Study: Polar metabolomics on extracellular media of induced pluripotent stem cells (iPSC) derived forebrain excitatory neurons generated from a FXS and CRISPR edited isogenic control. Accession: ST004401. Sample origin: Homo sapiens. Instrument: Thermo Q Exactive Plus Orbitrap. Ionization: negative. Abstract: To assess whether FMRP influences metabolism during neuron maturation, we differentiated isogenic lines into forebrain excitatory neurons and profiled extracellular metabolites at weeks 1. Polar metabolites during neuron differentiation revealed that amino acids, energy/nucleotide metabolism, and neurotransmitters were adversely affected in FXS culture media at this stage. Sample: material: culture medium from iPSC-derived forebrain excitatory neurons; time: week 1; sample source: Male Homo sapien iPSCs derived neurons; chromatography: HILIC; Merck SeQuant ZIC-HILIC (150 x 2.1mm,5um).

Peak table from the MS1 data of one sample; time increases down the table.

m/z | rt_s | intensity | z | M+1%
241.120 | 410 | 4.6e4 | - | -
242.068 | 410 | 4.6e4 | - | -
236.094 | 410 | 4.5e4 | - | -
231.100 | 410 | 4.5e4 | - | -
253.121 | 410 | 4.5e4 | - | -
231.088 | 410 | 4.4e4 | - | -
252.089 | 410 | 4.3e4 | - | -
427.087 | 410 | 4.1e4 | - | -
231.107 | 410 | 3.9e4 | - | -
253.145 | 410 | 3.9e4 | - | -
224.057 | 410 | 3.8e4 | - | -
270.100 | 410 | 3.8e4 | - | -
317.100 | 410 | 3.7e4 | - | -
234.100 | 410 | 3.7e4 | - | -
305.127 | 410 | 3.7e4 | - | -
285.111 | 410 | 3.7e4 | - | -
164.065 | 410 | 3.7e4 | - | -
229.092 | 410 | 3.6e4 | - | -
250.085 | 410 | 3.5e4 | - | -
221.067 | 410 | 3.3e4 | - | -
312.122 | 410 | 3.3e4 | - | -
508.164 | 410 | 3.3e4 | 1 | 34
119.049 | 412 | 1.0e5 | - | -
212.057 | 412 | 6.0e4 | - | -
166.017 | 412 | 5.9e4 | - | -
108.044 | 412 | 5.9e4 | - | -
97.162 | 412 | 4.8e4 | - | -
399.097 | 412 | 4.4e4 | - | -
369.110 | 412 | 4.1e4 | - | -
271.076 | 412 | 3.3e4 | - | -
294.135 | 412 | 3.3e4 | - | -
391.155 | 412 | 2.4e5 | 1 | 19
594.211 | 412 | 4.8e4 | 1 | 28
608.163 | 412 | 3.1e4 | 1 | 34
114.095 | 413 | 1.8e5 | - | -
405.105 | 413 | 1.8e5 | 1 | 22
389.143 | 413 | 9.2e4 | 1 | 12
138.022 | 413 | 7.9e4 | - | -
211.097 | 413 | 5.9e4 | - | -
126.019 | 413 | 5.8e4 | - | -
181.063 | 413 | 5.3e4 | - | -
192.066 | 413 | 5.1e4 | - | -
238.025 | 413 | 4.9e4 | - | -
236.024 | 413 | 4.0e4 | - | -
133.991 | 413 | 3.9e4 | - | -
107.049 | 413 | 3.8e4 | - | -
114.067 | 415 | 1.9e5 | - | -
586.180 | 415 | 7.5e4 | 1 | 30
522.183 | 415 | 5.9e4 | 1 | 22
220.101 | 415 | 3.5e4 | - | -
354.032 | 415 | 1.9e5 | 1 | 19
136.050 | 416 | 2.3e5 | - | -
154.098 | 416 | 1.9e5 | - | -
95.979 | 416 | 1.6e5 | - | -
165.018 | 416 | 9.7e4 | - | -
171.102 | 416 | 7.3e4 | - | -
114.044 | 416 | 6.9e4 | - | -
622.212 | 416 | 6.2e4 | 1 | 21
134.060 | 416 | 5.1e4 | - | -
266.048 | 416 | 4.8e4 | - | -
406.903 | 416 | 3.8e4 | 1 | 17
385.129 | 416 | 3.6e4 | - | -
249.150 | 416 | 3.4e4 | - | -
90.932 | 416 | 3.2e4 | - | -
404.105 | 416 | 4.4e4 | - | -
217.096 | 417 | 1.7e5 | - | -
172.108 | 417 | 1.2e5 | - | -
142.086 | 417 | 7.4e4 | - | -
124.039 | 417 | 4.6e4 | - | -
103.039 | 417 | 4.1e4 | - | -
127.075 | 417 | 3.6e4 | - | -
558.216 | 418 | 6.0e4 | 1 | 26
455.188 | 419 | 2.7e5 | 1 | 22
218.103 | 419 | 1.3e5 | - | -
194.905 | 419 | 7.2e4 | - | -
141.066 | 419 | 5.8e4 | - | -
116.074 | 419 | 5.6e4 | - | -
207.088 | 419 | 4.4e4 | - | -
201.089 | 419 | 4.2e4 | - | -
181.051 | 419 | 4.2e4 | - | -
158.060 | 419 | 4.1e4 | - | -
149.035 | 419 | 4.1e4 | - | -
390.064 | 419 | 3.8e4 | - | -
168.077 | 419 | 3.4e4 | - | -
216.089 | 420 | 1.5e5 | - | -
104.024 | 420 | 6.3e4 | - | -
137.046 | 420 | 5.7e4 | - | -
441.137 | 420 | 5.4e4 | 1 | 18
115.029 | 420 | 5.4e4 | - | -
215.068 | 420 | 5.4e4 | - | -
190.062 | 420 | 4.9e4 | - | -
218.068 | 420 | 4.6e4 | - | -
187.073 | 420 | 4.4e4 | - | -
144.019 | 420 | 4.2e4 | - | -
427.187 | 420 | 3.9e4 | - | -
119.043 | 420 | 3.8e4 | - | -
373.070 | 420 | 3.7e4 | - | -
238.081 | 422 | 2.3e5 | - | -
135.044 | 422 | 1.6e5 | - | -
211.073 | 422 | 8.1e4 | - | -
151.039 | 422 | 6.7e4 | - | -
182.047 | 422 | 6.7e4 | - | -
90.026 | 422 | 6.6e4 | - | -
172.070 | 422 | 6.1e4 | - | -
151.062 | 422 | 5.9e4 | - | -
197.083 | 422 | 5.5e4 | - | -
162.030 | 422 | 5.1e4 | - | -
177.041 | 422 | 5.1e4 | - | -
149.054 | 422 | 4.5e4 | - | -
260.063 | 422 | 4.3e4 | - | -
108.032 | 422 | 4.1e4 | - | -
167.107 | 422 | 4.1e4 | - | -
79.029 | 422 | 3.9e4 | - | -
136.014 | 422 | 3.7e4 | - | -
100.003 | 422 | 3.7e4 | - | -
117.054 | 422 | 3.6e4 | - | -
72.008 | 422 | 3.3e4 | - | -
95.060 | 422 | 3.2e4 | - | -
158.054 | 423 | 5.1e4 | - | -
219.088 | 423 | 4.5e4 | - | -
187.098 | 423 | 4.3e4 | - | -
115.014 | 423 | 4.1e4 | - | -
158.126 | 423 | 3.2e4 | - | -
322.069 | 423 | 1.3e5 | - | -
468.129 | 423 | 7.7e4 | - | -
239.087 | 423 | 3.3e4 | - | -
166.017 | 425 | 3.7e4 | - | -
238.870 | 425 | 3.5e4 | - | -
162.055 | 426 | 3.7e4 | - | -
129.018 | 426 | 3.4e4 | - | -
342.120 | 427 | 1.2e5 | 1 | 17
158.060 | 427 | 4.6e4 | - | -
168.049 | 427 | 4.2e4 | - | -
130.081 | 427 | 3.6e4 | - | -
251.101 | 427 | 3.6e4 | - | -
74.992 | 430 | 9.0e4 | - | -
173.957 | 430 | 4.2e4 | - | -
78.966 | 430 | 3.4e4 | - | -
172.097 | 432 | 1.6e5 | - | -
220.007 | 432 | 6.4e4 | - | -
291.016 | 432 | 5.2e4 | - | -
122.966 | 432 | 5.1e4 | - | -
116.075 | 432 | 3.9e4 | - | -
90.932 | 432 | 3.8e4 | - | -
71.013 | 432 | 3.6e4 | - | -
117.055 | 432 | 3.5e4 | - | -
196.935 | 432 | 3.2e4 | - | -
162.959 | 433 | 1.3e5 | - | -
228.932 | 433 | 7.5e4 | - | -
100.984 | 433 | 7.2e4 | - | -
206.046 | 433 | 5.7e4 | - | -
222.098 | 433 | 4.4e4 | - | -
119.060 | 435 | 1.3e5 | - | -
156.942 | 435 | 7.6e4 | - | -
177.041 | 435 | 6.7e4 | - | -
172.051 | 435 | 6.6e4 | - | -
212.057 | 435 | 5.4e4 | - | -
117.045 | 435 | 4.3e4 | - | -
144.019 | 435 | 3.7e4 | - | -
108.032 | 435 | 3.7e4 | - | -
123.030 | 435 | 3.3e4 | - | -
187.098 | 435 | 3.2e4 | - | -
246.981 | 435 | 3.2e4 | - | -
164.038 | 436 | 1.2e5 | - | -
178.061 | 436 | 1.1e5 | - | -
117.020 | 436 | 9.2e4 | - | -
158.054 | 436 | 5.5e4 | - | -
180.957 | 436 | 5.3e4 | - | -
197.083 | 436 | 5.3e4 | - | -
115.029 | 436 | 5.0e4 | - | -
118.004 | 436 | 4.9e4 | - | -
115.014 | 436 | 4.5e4 | - | -
240.871 | 436 | 4.4e4 | - | -
222.915 | 436 | 4.4e4 | - | -
149.035 | 436 | 4.0e4 | - | -
189.041 | 436 | 4.0e4 | - | -
147.055 | 436 | 4.0e4 | - | -
187.073 | 436 | 3.9e4 | - | -
112.050 | 436 | 3.7e4 | - | -
262.908 | 436 | 3.6e4 | - | -
93.045 | 436 | 3.4e4 | - | -
160.070 | 436 | 3.3e4 | - | -
231.100 | 436 | 3.1e4 | - | -
94.040 | 438 | 4.6e4 | - | -
140.965 | 438 | 3.3e4 | - | -
165.074 | 439 | 4.1e4 | - | -
116.075 | 439 | 3.5e4 | - | -
257.819 | 440 | 4.6e4 | - | -
140.918 | 440 | 4.1e4 | - | -
255.822 | 440 | 4.0e4 | - | -
224.013 | 440 | 3.6e4 | - | -
119.946 | 442 | 6.4e4 | - | -
167.020 | 442 | 3.7e4 | - | -
104.024 | 443 | 5.4e4 | - | -
119.043 | 443 | 3.3e4 | - | -
169.833 | 445 | 9.3e4 | - | -
209.787 | 445 | 8.7e4 | - | -
254.882 | 445 | 6.6e4 | - | -
258.837 | 445 | 5.3e4 | - | -
214.880 | 445 | 4.9e4 | - | -
